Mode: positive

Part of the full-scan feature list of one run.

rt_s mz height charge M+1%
169 130.007 1.3e1 - -
171 102.010 1.3e1 - -
172 262.131 3.9e1 - -
172 132.103 3.0e1 - -
173 130.968 4.5e1 - -
173 816.385 1.3e1 - -
176 229.155 3.1e1 - -
176 135.102 5.3e1 - -
176 351.070 2.4e1 - -
180 235.063 1.7e1 - -
181 130.009 1.3e1 - -
182 158.004 2.9e1 - -
183 113.964 6.6e1 - -
185 116.073 1.4e1 - -
185 102.014 1.3e1 - -
186 236.147 5.4e1 - -
188 158.002 2.7e1 - -
188 348.186 1.7e1 - -
189 265.149 2.2e1 - -
190 230.155 1.5e1 - -
190 288.192 1.3e1 - -
192 146.061 5.1e1 - -
193 190.079 3.0e1 - -
193 209.088 2.0e1 - -
194 207.064 4.0e1 - -
194 406.131 5.4e1 - -
194 353.085 5.1e1 - -
195 115.964 1.2e1 - -
195 128.951 3.9e1 - -
195 114.968 1.2e1 - -
196 157.997 2.6e1 - -
197 130.968 4.6e1 - -
197 102.012 1.5e1 - -
197 190.085 1.5e1 - -
198 113.964 5.3e1 - -
198 141.957 3.5e1 - -
199 111.020 2.6e1 - -
199 773.203 2.5e1 - -
199 277.115 2.5e1 - -
200 171.065 3.6e1 - -
200 419.119 3.0e1 - -
201 209.150 4.6e1 - -
201 604.178 3.0e1 - -
203 599.156 3.9e1 - -
203 581.143 2.6e1 - -
203 190.048 3.6e1 - -
203 464.174 2.2e1 - -
204 128.952 4.3e1 - -
204 145.084 1.5e1 - -
204 551.916 3.6e1 - -
204 114.967 1.4e1 - -
205 259.106 1.5e1 - -
205 341.131 4.2e1 - -
205 186.951 1.7e1 - -
205 236.088 1.6e1 - -
207 141.960 4.4e1 - -
207 130.006 1.4e1 - -
208 102.015 1.4e1 - -
209 111.020 3.0e1 - -
209 147.044 1.2e1 - -
209 158.001 2.9e1 - -
210 279.139 1.2e1 - -
211 374.224 2.2e1 - -
211 112.016 1.4e1 - -
214 334.035 7.0e1 - -
214 594.798 4.8e1 - -
214 530.255 1.6e1 - -
216 147.043 2.4e1 - -
217 627.160 2.3e1 - -
217 201.035 1.3e1 - -
217 130.004 1.2e1 - -
218 141.955 2.8e1 - -
218 130.158 2.9e1 - -
219 501.117 4.6e1 - -
219 369.111 2.1e1 - -
220 845.182 6.4e1 - -
220 130.967 4.5e1 - -
220 111.019 2.7e1 - -
221 141.959 4.6e1 - -
221 209.147 2.2e1 - -
222 221.080 3.9e1 - -
222 671.179 1.7e1 - -
222 457.103 1.4e1 - -
222 147.044 4.3e1 - -
222 102.012 1.2e1 - -
223 774.192 6.0e1 - -
223 563.147 1.7e1 - -
224 743.193 5.5e1 - -
224 668.347 1.2e1 - -
225 112.014 1.3e1 - -
225 406.164 5.0e1 - -
226 667.842 3.3e1 - -
227 158.004 2.4e1 - -
227 452.159 3.9e1 - -
228 1745.384 2.3e1 - -
228 581.706 6.9e1 - -
228 1217.205 4.4e1 - -
228 1794.305 3.8e1 1 148
228 598.147 2.6e1 - -
228 1740.345 2.1e1 - -
